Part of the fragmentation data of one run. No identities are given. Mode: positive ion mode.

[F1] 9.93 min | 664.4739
strong (>30%): 523.4706
medium (5-30%): 524.4747 521.4548 299.2609 268.2639 285.2445 522.4565 525.4755
weak (<5%): 109.1072 207.2150 123.1220 269.2668 225.2270

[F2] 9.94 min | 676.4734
strong (>30%): 535.4701 299.2586 536.4738
medium (5-30%): 537.4817 268.2662 300.2621 219.2131 311.2586 237.2246 538.4894 353.2716
weak (<5%): 280.2682

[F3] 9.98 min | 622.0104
strong (>30%): 540.0043 477.9899 558.0162
medium (5-30%): 393.9701 476.0016 457.9753 351.9643 413.9774 455.9895 331.9586 269.9408 415.9730 291.9478

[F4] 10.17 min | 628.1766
strong (>30%): 355.0711 299.0634 223.0677 285.0129
medium (5-30%): 356.0721 281.0550 225.0476 267.0020 359.0300 357.0693 341.0197 300.0656 207.0373 286.0135 224.0701 301.0639 371.1024 282.0554 360.0313 226.0479 429.0863 149.0506
weak (<5%): 287.0123 297.0856 268.0043 361.0253 342.0210 167.0593

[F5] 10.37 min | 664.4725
strong (>30%): 523.4706
medium (5-30%): 524.4754 521.4553 285.2433 299.2622 525.4747 268.2674 522.4592
weak (<5%): 207.2144 225.2306 219.2116 95.0908 123.1246 137.1391 109.1070 286.2502

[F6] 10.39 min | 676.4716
strong (>30%): 535.4737 299.2604 536.4747
medium (5-30%): 537.4853 268.2665 300.2643 219.2174 311.2601 237.2255 135.1239 538.4927

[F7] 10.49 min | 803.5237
strong (>30%): 413.2675
medium (5-30%): 414.2695 301.1444
weak (<5%): 415.2727

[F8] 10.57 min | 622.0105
strong (>30%): 540.0095 477.9856 393.9745 415.9717 475.9989 413.9810 455.9920
medium (5-30%): 331.9582 287.9478 289.9420 541.0112 558.0266 465.2164 351.9567

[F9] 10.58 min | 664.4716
strong (>30%): 523.4711 524.4753
medium (5-30%): 521.4523 268.2646 285.2458 299.2587 525.4756 522.4604
weak (<5%): 207.2135 123.1243 95.0925 219.2108 225.2260 109.1098 339.2511 254.2530 137.1365

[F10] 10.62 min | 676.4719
strong (>30%): 338.3438 321.3177
medium (5-30%): 303.3056 339.3470 535.4719 322.3212 299.2581 128.1122
weak (<5%): 268.2657 114.0967 537.4846 304.3107 536.4738 135.1227 212.2056 109.1071 142.1285 240.2374 254.2527 149.1377 226.2231 282.2814 156.1448 340.3481 198.1919 163.1537 125.1051 97.1053

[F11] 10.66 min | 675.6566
strong (>30%): 338.3436 535.4699
medium (5-30%): 321.3182 303.3061 339.3472 299.2610 322.3199 536.4726 537.4830 268.2659 304.3142
weak (<5%): 149.1379 300.2636 198.1891 282.2796 240.2375 114.0971 156.1436 212.2055 135.1221 128.1127 219.2155 254.2514 109.1077 226.2209 538.4931 95.0938 184.1757

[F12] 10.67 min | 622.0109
strong (>30%): 540.0031 558.0177 477.9854 393.9719 413.9765 475.9962
medium (5-30%): 541.0038 505.2874 455.9832 331.9540 415.9691 290.9294 267.9483 269.9431 289.9479 478.9912

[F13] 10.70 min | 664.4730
strong (>30%): 523.4696
medium (5-30%): 524.4728 521.4543 268.2655 285.2424 299.2614 522.4611 525.4747
weak (<5%): 207.2138 225.2275 269.2672 123.1235 439.2054

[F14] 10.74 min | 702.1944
strong (>30%): 355.0708 299.0638 359.0304 223.0682 285.0122 281.0546 356.0715
medium (5-30%): 341.0196 225.0476 267.0026 357.0695 300.0652 360.0293 429.0875 207.0367 286.0122 371.1026 224.0684 301.0618 149.0501 361.0279 342.0185 282.0535 167.0589 297.0853 268.0026 226.0485 430.0854

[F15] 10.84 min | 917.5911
strong (>30%): 259.1728 415.1764
medium (5-30%): 471.2369 527.3019 260.1760 528.3002 416.1765 563.2296 472.2391
weak (<5%): 581.2402 219.1767 203.1105 619.2881 163.1182 731.4210 675.3536 261.1788 564.2331 583.3669

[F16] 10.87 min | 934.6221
strong (>30%): 259.1741
medium (5-30%): 260.1739 415.1763 527.2974 471.2398 219.1785 581.2352 528.3074
weak (<5%): 203.1161

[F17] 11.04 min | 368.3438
strong (>30%): 200.1676 182.1568
medium (5-30%): 126.0976 144.1071 201.1722 284.2925 158.1224 183.1598 326.3032
weak (<5%): 145.1081

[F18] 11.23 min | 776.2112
strong (>30%): 355.0713 299.0638 359.0305 356.0722
medium (5-30%): 223.0687 285.0125 341.0196 281.0545 429.0885 357.0686 267.0021 371.1023 225.0479 300.0653 360.0287 430.0879 361.0272 297.0836 342.0197 286.0110 301.0615 224.0668 149.0509 372.1000 282.0536
weak (<5%): 207.0348 373.0910 415.0370

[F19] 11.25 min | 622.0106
strong (>30%): 540.0054 477.9908 393.9720 558.0150 475.9930
medium (5-30%): 413.9779 455.9894 351.9612 331.9561 415.9698 287.9490 289.9503 541.0059

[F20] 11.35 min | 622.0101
strong (>30%): 540.0042 558.0163 455.9855 477.9890
medium (5-30%): 335.2184 331.9516 393.9729 475.9951 541.0018 351.9523 538.3140

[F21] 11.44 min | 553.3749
strong (>30%): 313.1833
medium (5-30%): 314.1862 315.1822 263.2011

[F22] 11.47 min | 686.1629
strong (>30%): 355.0704 299.0642 223.0677 281.0544 225.0483
medium (5-30%): 356.0720 300.0648 359.0295 285.0112 429.0875 357.0694 207.0351 301.0645 282.0557 371.1012 267.0020 224.0715 341.0151 430.0886 286.0132 227.0413 283.0461

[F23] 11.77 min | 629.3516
strong (>30%): 474.3126 530.3766 418.2543
medium (5-30%): 586.4376 475.3149 531.3792 362.1933 587.4406 419.2510 306.1267

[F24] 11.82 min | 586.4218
strong (>30%): 474.3128 418.2514 530.3774 475.3145
medium (5-30%): 362.1892 531.3787 419.2538 306.1274 476.3214
weak (<5%): 324.2130 363.1901 532.3826

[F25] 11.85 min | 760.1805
strong (>30%): 355.0714 299.0641 223.0669 281.0540 225.0478
medium (5-30%): 285.0123 356.0730 357.0695 300.0659 267.0017 359.0316 301.0619 371.1025 429.0868 224.0683 286.0152 207.0380 341.0178 282.0555 297.0875 373.0887 283.0439
weak (<5%): 226.0491 149.0492 268.0020 358.0693 360.0326 287.0097

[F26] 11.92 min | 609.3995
strong (>30%): 369.2059 441.2271

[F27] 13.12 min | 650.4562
strong (>30%): 509.4553 510.4614
medium (5-30%): 268.2673 511.4608 299.2561
weak (<5%): 254.2484 211.2077 285.2441 286.2495

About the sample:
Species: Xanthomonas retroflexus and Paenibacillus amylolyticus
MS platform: microTOF LC
Study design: Two co-isolated soil bacteria, Xanthomonas retroflexus and Paenibacillus amylolyticus, were spotted on agar alone or side by side. Agar plugs across the colonies and the interaction zone were extracted and analysed by LC-MS/MS metabolomics at 24 and 48 hours to see how the interaction changes the local chemistry.
Time: 24 h
Extract: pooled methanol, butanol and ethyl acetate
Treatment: co-culture interaction zone
Medium: 50% tryptic soy agar
Dataset: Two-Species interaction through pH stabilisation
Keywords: Metabolomics, Bacteria
Accession: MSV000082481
